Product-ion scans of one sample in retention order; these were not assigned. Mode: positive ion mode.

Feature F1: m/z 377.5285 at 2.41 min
>25%: [159.153	171.077	251.156	252.234	279.187	360.948]
5-25%: [130.990	135.123	155.046	157.111	180.928	182.225	195.006	197.156	223.077	227.149	238.053	292.078	293.184	306.186	333.139	334.211]

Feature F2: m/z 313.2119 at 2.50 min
>25%: [137.178	174.991	228.257	237.176	238.085	240.013	249.983	250.991	257.236	267.225	267.804	277.073	279.115	290.772	293.209	295.094]
5-25%: [109.071	154.990	158.991	225.209	276.303	293.990]

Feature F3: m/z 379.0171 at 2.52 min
>25%: [133.027	157.083	159.084	160.130	171.073	197.077	199.014	251.115	251.311	252.207	253.153	254.061	260.897	293.109	310.167	331.216	332.016	334.056	337.178	357.658	359.005	361.171]

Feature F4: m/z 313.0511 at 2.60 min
>25%: [102.869	109.104	125.143	131.125	137.102	138.925	144.978	150.866	174.209	231.028	234.959	237.205	241.241	253.272	257.024	257.310	267.161	268.084	277.103	294.111	295.022	296.678]

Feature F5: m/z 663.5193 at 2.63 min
>25%: [495.266	496.224	551.182	551.353	552.292	607.381	608.268]
5-25%: [469.928	490.991	550.836	553.242	577.210	597.803	614.585	616.272	616.680	616.976	618.010	619.024	643.869	645.251	645.840]

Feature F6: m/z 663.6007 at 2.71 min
>25%: [495.230	551.243	552.281	607.290]
5-25%: [496.248	549.225	551.866	553.349	567.262	608.100	608.356	608.539	618.063	618.584	618.781	643.853	646.014]
<5%: [332.147	602.238	606.246	609.423	616.581]

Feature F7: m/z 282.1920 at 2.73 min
>25%: [180.050	247.247	265.225]
5-25%: [123.093	129.110	133.084	135.125	139.179	163.184	175.990	182.058	198.095	212.209	222.040	223.285	230.040	232.116	245.091	248.909	261.773	262.837	264.026]

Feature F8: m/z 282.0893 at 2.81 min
>25%: [149.054	180.062	215.049	232.951	247.142	265.215]
5-25%: [121.959	125.146	135.032	153.191	163.141	166.834	181.076	196.022	197.112	209.147	230.053	262.088	263.005	263.222	264.178	267.928]

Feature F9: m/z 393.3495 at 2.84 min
>25%: [197.084	222.084	251.149	268.108	269.152	335.288	374.991	375.354	376.217]
5-25%: [149.038	164.147	267.153	279.929	288.335	296.209	321.178	324.241	334.117	356.678	367.064	376.843	380.793]

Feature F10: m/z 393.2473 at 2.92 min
>25%: [211.084	251.163	268.109	269.106	295.209	335.114	376.350]
5-25%: [158.991	175.147	204.990	209.140	249.079	265.053	267.139	286.990	334.146	336.279	337.242	353.900	374.085	374.990	377.117]

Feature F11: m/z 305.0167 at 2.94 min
>25%: [183.146	197.116	255.209	275.136	280.758	281.178	285.069	286.125	286.990]
5-25%: [157.959	162.928	167.147	178.959	215.020	233.115	259.021	267.053	273.240	275.865	278.272	282.708	289.145]

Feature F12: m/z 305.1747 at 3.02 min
>25%: [183.178	213.116	247.147	268.835	271.085	278.930	285.280	287.009	288.272]
5-25%: [109.079	155.115	180.991	187.085	210.147	219.239	259.116	260.085	261.115	269.989	273.119	276.834	280.746]

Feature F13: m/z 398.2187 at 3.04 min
>25%: [120.147	219.147	225.209	230.166	253.178	261.084	270.208	271.261	285.991	310.050	311.053	337.228	338.111	340.931	345.022	350.926	362.007	363.251	378.213	380.898	381.182	388.932]

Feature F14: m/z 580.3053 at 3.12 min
>25%: [526.030	527.083	544.097	545.072	562.069]
5-25%: [244.130	334.114	378.113	425.197	426.853	496.182	498.093	508.131	509.086	526.198	546.146	562.838	563.131	564.091]
<5%: [318.022	422.116	520.012]

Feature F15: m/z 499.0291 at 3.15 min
>25%: [206.967	471.065]
5-25%: [146.115	201.026	207.101	207.902	212.991	257.019	277.009	296.897	310.084	350.116	453.460	454.070	462.209	473.035	475.678	477.545	480.170	481.094	481.982	482.952]

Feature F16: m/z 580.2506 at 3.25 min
>25%: [544.168	544.992	562.031	563.097]
5-25%: [221.959	303.192	343.022	424.140	426.459	434.960	442.066	485.268	490.210	516.968	525.959	535.740	546.007	551.838	560.949	562.161	564.084	575.598]

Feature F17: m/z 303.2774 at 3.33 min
>25%: [256.995	271.998	273.080	284.012	284.955]
5-25%: [109.115	159.052	217.991	222.960	242.116	245.146	253.959	260.085	266.053	267.115	275.071	279.959	280.771	283.013	285.254]
<5%: [106.989	286.306]

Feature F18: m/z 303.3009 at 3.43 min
>25%: [151.088	173.208	268.022	271.721	271.973	272.992	275.131	284.099	286.112	286.803	287.181	294.897]
5-25%: [161.115	191.052	279.959	281.174	283.084	284.803	285.864	288.969]
<5%: [293.113]

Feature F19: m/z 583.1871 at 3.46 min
>25%: [255.053	303.056	354.928	372.428	379.959	381.960	398.071	427.216	493.991	536.053	537.948	547.979	554.993	560.147	564.183	564.758	565.114	566.146	567.015	570.275	573.991	578.085]

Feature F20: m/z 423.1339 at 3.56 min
>25%: [139.050	379.199	386.020	403.143	404.185	406.035	407.070]
5-25%: [140.085	246.993	259.929	270.928	273.041	275.053	337.209	345.991	364.022	387.147	392.959	394.107	401.974	411.209	413.678]

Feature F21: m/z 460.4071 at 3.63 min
>25%: [258.058	445.211]
5-25%: [259.008	304.997]
<5%: [167.053	183.991	194.036	195.110	212.094	223.133	259.211	305.959	313.178	377.093	418.871	424.160	427.051	434.241	441.942	442.227	443.059	444.807]

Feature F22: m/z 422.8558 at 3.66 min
>25%: [139.040	265.002	277.015	301.017	385.070	403.070]
5-25%: [229.071	231.091	235.044	248.957	253.042	266.039	267.072	271.041	278.042	302.004	309.014	374.967	386.051	391.038	404.084	405.020]

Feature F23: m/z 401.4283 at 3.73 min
>25%: [133.088	145.066	177.053	195.096	206.994	215.134	251.067	295.106	357.151	383.043]
5-25%: [134.174	189.075	234.170	239.062	269.161	313.126	329.098	356.287	367.178	367.930	382.171	385.076]

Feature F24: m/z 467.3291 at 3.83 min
>25%: [423.169	448.089	449.185	450.052	451.109]
5-25%: [204.962	214.897	248.959	286.941	312.863	318.950	332.066	334.239	335.114	354.935	378.178	379.085	405.950	423.959	428.356	429.076	430.983]

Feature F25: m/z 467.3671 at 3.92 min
>25%: [161.865	198.834	204.084	213.085	240.053	249.959	287.084	317.062	334.053	354.991	392.041	405.138	422.176	423.123	437.062	447.945	448.225	448.472	449.059	449.842	451.340	452.086]

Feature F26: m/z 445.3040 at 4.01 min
>25%: [133.048	177.077	239.093	251.065	295.150	322.087	339.170	357.117	401.175]
5-25%: [145.025	189.001	195.075	207.091	215.049	220.975	383.170	411.116	417.096	426.055	427.073	429.156	435.074]

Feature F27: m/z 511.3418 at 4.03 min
>25%: [467.220	491.205	492.219]
5-25%: [405.227	423.107	449.238	468.262	481.803	490.211	493.129]
<5%: [243.051	259.069	261.161	335.104	337.015	379.153	406.087	452.023	465.162	466.198	474.911	494.087]

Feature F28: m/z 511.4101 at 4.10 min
>25%: [361.185	379.243	467.242]
5-25%: [199.028	215.053	305.147	317.084	389.304	405.061	420.053	424.147	436.803	439.085	450.214	468.102	479.554	487.996	490.376	492.137	493.174	493.555	495.031]

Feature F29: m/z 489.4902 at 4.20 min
>25%: [145.089	171.078	177.045	188.955	189.200	215.170	220.984	239.077	251.110	283.100	295.059	339.161	401.192	445.049	445.254	456.034	470.066	471.039	473.080]
5-25%: [195.076	195.995	472.071]

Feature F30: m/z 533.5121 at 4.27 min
>25%: [177.109	188.968	195.050	215.130	221.011	239.066	251.163	295.028	339.224	357.225	383.149	445.162	489.223	515.144]
5-25%: [171.072	207.152	259.189	340.057	401.107	427.053	510.061	516.138]

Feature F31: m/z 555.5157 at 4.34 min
>25%: [361.055	372.210	460.016	464.240	467.258	488.148	511.241	512.100	513.241	535.852	536.248	537.063	537.967	550.047]
5-25%: [275.991	341.816	376.272	429.928	454.990	524.084	526.023	526.897]

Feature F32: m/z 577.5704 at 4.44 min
>25%: [177.079	188.931	215.102	239.042	251.069	283.091	295.131	296.147	339.170	383.264	401.151	445.172	471.197	489.230	532.073	533.260	540.813	559.263	560.267]
5-25%: [177.928	220.861	221.117]

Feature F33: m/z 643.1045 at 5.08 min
>25%: [531.851	626.046]
5-25%: [247.017	331.100	468.080	477.853	487.977	513.892	537.215	593.491	594.989	595.867	599.278	607.050	607.990	615.112	618.303	623.224	623.787	625.126	633.147	641.377]

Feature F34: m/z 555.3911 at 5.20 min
>25%: [381.973	401.117	458.141	536.115	537.262	537.989]
5-25%: [232.988	278.053	287.022	291.128	361.053	384.093	442.959	467.135	491.201	491.925	492.855	495.141	521.077	527.085	532.991	539.071]

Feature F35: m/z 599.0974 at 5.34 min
>25%: [396.120	397.118]
5-25%: [257.086	334.039	378.143	398.158	460.076	580.054	580.269	581.164]
<5%: [429.241	440.074	441.169	461.045	515.085	553.020	555.227	561.242	562.105	562.997	579.133	582.072]

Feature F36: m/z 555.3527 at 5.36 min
>25%: [526.167	527.119	536.181	537.029]
5-25%: [282.027	292.009	324.972	335.067	377.028	399.107	401.969	418.223	455.202	469.136	474.086	490.692	491.264	509.928	519.105	535.915	538.179	539.081]

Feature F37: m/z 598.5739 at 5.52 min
>25%: [396.087	549.228]
5-25%: [397.088	550.199	561.205	562.226	579.148	580.224	581.136]
<5%: [321.947	378.092	398.145	440.152	441.087	443.018	537.148	551.246	562.919	563.153	564.215	578.649	579.870]

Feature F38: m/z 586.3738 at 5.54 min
>25%: [430.123	431.107]
5-25%: [432.159	568.112	569.092]
<5%: [567.158	570.058]

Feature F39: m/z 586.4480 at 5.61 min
>25%: [430.097	431.104	568.046]
5-25%: [567.047	568.998]
<5%: [322.101	383.145	432.092	502.202	522.040	524.224	525.956	537.232	540.070	549.197	551.146	555.679	569.230	570.178	570.406	572.648	576.686]

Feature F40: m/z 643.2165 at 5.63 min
>25%: [488.157	623.828	624.091	624.281	625.242	626.090]
5-25%: [331.006	428.226	478.234	500.211	501.184	562.236	566.039	579.079	581.079	584.079	589.178	595.889	599.224	600.201	607.301	623.296]

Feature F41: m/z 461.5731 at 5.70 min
>25%: [413.156	426.179	443.159	444.241	445.201]
5-25%: [179.005	287.157	337.210	376.055	398.254	400.277	403.088	406.232	414.201	425.252	427.178	431.201	432.166	433.189	435.711	442.143	446.283]

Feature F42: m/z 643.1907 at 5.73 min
>25%: [488.243	608.083	624.156	625.110]
5-25%: [334.308	385.148	393.178	468.155	480.167	481.185	489.085	513.178	544.295	567.513	585.808	596.996	598.632	599.191	606.114	607.150	612.112	626.160]

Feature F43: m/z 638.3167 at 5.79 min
>25%: [621.237	622.248]
5-25%: [601.171	619.155	620.216]
<5%: [333.022	403.115	483.118	484.523	489.232	503.109	554.229	560.736	575.046	583.365	584.587	590.866	602.028	603.205	605.162	606.234	620.731]

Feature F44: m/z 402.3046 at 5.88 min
>25%: [121.057	131.040	356.161]
5-25%: [115.074	135.052	163.080	194.072	195.074	222.017	223.081	240.069	357.103	358.165	365.167	383.236	384.161	385.150]
<5%: [132.063	260.064	271.122	310.004	353.165]

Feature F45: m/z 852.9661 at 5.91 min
>25%: [706.442	707.429]
5-25%: [398.365	399.337	708.403]
<5%: [380.329	560.380	561.343	628.805	704.463	789.028	832.199	833.327	834.192	834.445	850.494]

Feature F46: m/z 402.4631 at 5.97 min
>25%: [365.198	383.194]
5-25%: [213.267	215.120	229.082	313.176	337.207	347.222	355.189	356.146	366.203	384.154	385.189]
<5%: [145.061	147.144	217.195	221.144	247.191	249.054	323.241	341.928	357.068]

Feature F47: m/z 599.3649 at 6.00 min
>25%: [535.151	538.092	550.245	552.163	553.139	563.143	580.192	581.193	582.079	583.177]
5-25%: [375.127	377.032	396.068	446.138	460.207	517.222	525.770	536.192	540.079	562.142	566.127	569.939]

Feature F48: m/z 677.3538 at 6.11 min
>25%: [264.081	370.174	388.188	389.206	406.197	534.253	544.205	560.272	561.151	596.206	606.147	624.203	641.276	642.175	658.201	659.255	660.229]
5-25%: [278.222	517.119	552.222	588.193	657.206]

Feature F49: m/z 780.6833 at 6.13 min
>25%: [721.300	762.331	763.274]
5-25%: [722.281]
<5%: [286.042	287.144	660.233	677.242	703.227	704.242	705.307	764.249]

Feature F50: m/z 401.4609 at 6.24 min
>25%: [337.254	347.139	365.207	383.224]
5-25%: [147.096	159.096	161.073	167.045	173.067	177.167	199.134	213.093	214.165	215.223	226.186	271.127	283.147	289.175	319.235	335.143	366.209	384.173]

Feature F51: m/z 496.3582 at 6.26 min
>25%: [460.224	478.208	479.222]
5-25%: [442.213	443.216	449.223	459.206	461.203	477.191]
<5%: [264.053	266.153	334.194	362.222	414.240	415.141	417.225	424.209	432.257	448.233	450.206	462.205	476.171]

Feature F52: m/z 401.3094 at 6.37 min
>25%: [365.210	383.224	384.215]
5-25%: [173.076	189.165	213.146	215.042	225.108	241.119	289.184	325.175	337.233	338.174	347.183	353.147	355.169	363.201	364.195	366.255	372.112	381.223	382.230]

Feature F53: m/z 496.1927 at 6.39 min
>25%: [394.226	442.229	460.220	478.209	479.220]
5-25%: [264.162	376.248	395.216	414.243	424.189	443.219	458.248	459.214	461.241	462.208	476.227	477.156]
<5%: [284.154	415.268	432.249	435.307	450.299]

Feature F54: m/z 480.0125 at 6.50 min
>25%: [380.177	398.151	442.198	444.212	460.220	461.239	462.203]
5-25%: [240.114	335.262	344.159	360.221	362.117	376.176	381.201	396.229	414.201	424.144	425.203	426.210	443.172	445.233	463.224]

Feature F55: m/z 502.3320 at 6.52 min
>25%: [438.188	483.207	485.162]
5-25%: [241.007	334.129	341.069	347.154	393.168	403.203	412.149	420.103	421.262	430.149	439.194	455.247	456.033	457.040	473.166	484.220	486.200]
<5%: [465.224	469.050]

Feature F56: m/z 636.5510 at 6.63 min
>25%: [444.192	462.219	600.166	618.221	619.206]
5-25%: [250.095	276.167	396.250	416.211	426.230	442.206	445.198	446.265	463.317	480.182	570.243	582.176	588.225	601.088	617.263	621.085	621.304]

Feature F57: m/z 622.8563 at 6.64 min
>25%: [478.225	586.212	587.193	603.255	604.191	605.240]
5-25%: [442.254	444.118	444.292	460.258	462.200	465.100	480.229	496.185	506.255	524.281	540.142	542.228	550.207	560.257	568.152	569.156]

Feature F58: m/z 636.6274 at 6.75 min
>25%: [462.243	582.243	600.229	617.166	618.219	619.229	620.234	621.241]
5-25%: [444.217	445.228	460.199	478.199	480.175	481.201	496.246	500.289	577.234	583.147	599.150	601.224	602.175	617.320]

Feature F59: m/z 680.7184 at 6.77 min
>25%: [462.211	488.140	489.215	582.234	626.213	644.200	662.203]
5-25%: [280.119	409.198	426.272	444.200	445.161	463.176	472.157	490.235	506.152	520.254	583.208	608.169	627.204	663.236	664.247]

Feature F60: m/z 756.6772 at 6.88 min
>25%: [720.240	738.235	739.204]
5-25%: [460.204	478.233	536.234	666.141	684.199	702.241	721.224	740.154]
<5%: [264.036	414.299	424.200	442.229	443.263	461.227	479.267	582.179	685.147	703.232	722.187]

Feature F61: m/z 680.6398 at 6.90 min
>25%: [444.251	462.245	488.185	523.116	581.080	582.137	643.180	644.180	661.235	662.255	663.114	665.235]
5-25%: [461.230	484.044	489.166	531.266	600.208	608.232	618.265	626.182	645.142	664.194]

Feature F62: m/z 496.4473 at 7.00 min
>25%: [442.231	450.262	460.222	461.205	478.212	479.217]
5-25%: [396.269	414.251	424.202	432.229	433.274	443.202	451.230	462.253]
<5%: [240.153	254.107	377.224	406.215	412.122	415.235	425.240	480.258]

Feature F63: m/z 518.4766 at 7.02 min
>25%: [426.236	444.229	482.195	500.193	501.219]
5-25%: [344.148	409.183	427.214	428.234	445.240	472.209	483.185]
<5%: [332.063	345.149	355.147	391.231	454.216	457.247	473.185	485.146	486.199	502.178]

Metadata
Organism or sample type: Fungi
MS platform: amaZon X
Preparation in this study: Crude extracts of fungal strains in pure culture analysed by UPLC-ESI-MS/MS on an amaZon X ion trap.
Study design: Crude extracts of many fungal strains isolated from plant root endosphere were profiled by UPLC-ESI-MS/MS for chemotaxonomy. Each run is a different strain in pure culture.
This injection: setting: root endosphere isolate; method: UPLC-ESI-MS/MS, amaZon X; material: crude extract of pure fungal culture
Project: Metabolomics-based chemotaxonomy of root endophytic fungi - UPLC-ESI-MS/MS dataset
